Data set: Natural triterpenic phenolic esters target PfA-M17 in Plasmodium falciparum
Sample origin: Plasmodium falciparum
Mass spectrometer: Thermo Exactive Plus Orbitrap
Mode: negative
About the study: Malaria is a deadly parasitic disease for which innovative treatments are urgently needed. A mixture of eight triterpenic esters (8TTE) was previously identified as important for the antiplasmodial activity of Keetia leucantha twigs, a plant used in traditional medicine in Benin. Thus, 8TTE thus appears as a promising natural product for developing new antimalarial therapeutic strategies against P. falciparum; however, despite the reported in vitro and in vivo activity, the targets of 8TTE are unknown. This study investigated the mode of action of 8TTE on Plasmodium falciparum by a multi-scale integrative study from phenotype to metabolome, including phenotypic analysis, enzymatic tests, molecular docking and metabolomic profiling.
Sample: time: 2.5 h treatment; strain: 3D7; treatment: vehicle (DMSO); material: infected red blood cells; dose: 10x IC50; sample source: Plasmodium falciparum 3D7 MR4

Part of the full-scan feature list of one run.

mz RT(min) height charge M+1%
351.265 20.51 1.0e7 1 20
354.265 20.51 8.1e6 1 21
344.244 20.52 7.2e6 1 20
425.302 20.52 6.3e6 1 24
357.276 20.61 7.8e6 1 20
430.280 20.65 7.6e6 1 25
413.301 20.66 1.7e7 1 24
483.343 20.67 5.5e6 1 30
385.307 20.69 3.7e7 1 23
412.270 20.69 2.4e7 1 24
284.223 20.70 5.5e6 1 18
296.223 20.79 7.3e6 1 17
345.275 20.82 5.6e7 1 21
441.333 20.82 1.0e7 1 25
269.223 20.83 6.1e6 1 17
428.348 20.85 5.7e6 1 25
421.307 20.86 6.3e6 1 26
428.312 20.89 2.5e7 1 24
281.223 20.92 1.1e7 1 17
467.348 20.95 6.5e6 1 28
371.291 20.97 3.9e7 1 22
433.308 20.97 6.6e6 1 21
293.179 20.99 7.0e6 1 15
284.223 21.01 5.0e7 1 18
401.302 21.01 2.4e7 1 22
377.257 21.01 1.0e7 1 23
455.352 21.02 2.1e7 1 33
400.306 21.02 7.8e6 - -
354.264 21.05 6.2e6 1 24
344.244 21.09 9.3e6 1 19
397.307 21.13 2.0e7 1 24
283.239 21.15 8.1e7 1 18
345.256 21.15 6.7e6 1 19
413.374 21.16 1.5e7 1 25
415.317 21.17 1.2e7 1 24
270.207 21.23 6.2e6 1 17
263.165 21.24 6.3e6 1 18
400.306 21.25 2.8e7 1 24
467.348 21.28 1.2e7 1 28
674.182 21.29 8.5e6 1 43
374.254 21.36 6.6e6 1 24
371.291 21.37 6.8e6 1 21
413.374 21.38 2.0e7 1 27
272.223 21.39 6.8e6 1 16
483.343 21.42 7.8e6 1 28
415.317 21.45 9.6e7 1 25
391.273 21.45 2.4e7 1 23
355.296 21.45 2.2e7 1 21
483.380 21.54 5.7e6 1 29
427.390 21.57 8.4e7 1 28
489.408 21.57 1.4e7 1 26
255.233 21.65 2.5e7 1 18
413.374 21.68 2.1e7 1 26
483.380 21.70 6.4e6 1 29
284.223 21.71 1.3e7 1 18
413.302 21.75 5.5e6 1 25
427.390 21.95 8.7e7 1 28
489.408 21.95 1.4e7 1 26
397.307 21.97 1.0e7 1 24
400.306 21.97 6.6e6 1 24
415.318 21.98 2.3e7 1 24
355.296 21.98 7.6e6 1 22
473.282 22.12 9.9e6 1 31
401.338 22.27 1.1e7 1 25
341.317 22.28 5.7e6 1 22
281.248 22.31 5.8e6 1 19
345.276 22.34 7.7e6 1 21
283.264 22.37 8.8e6 1 19
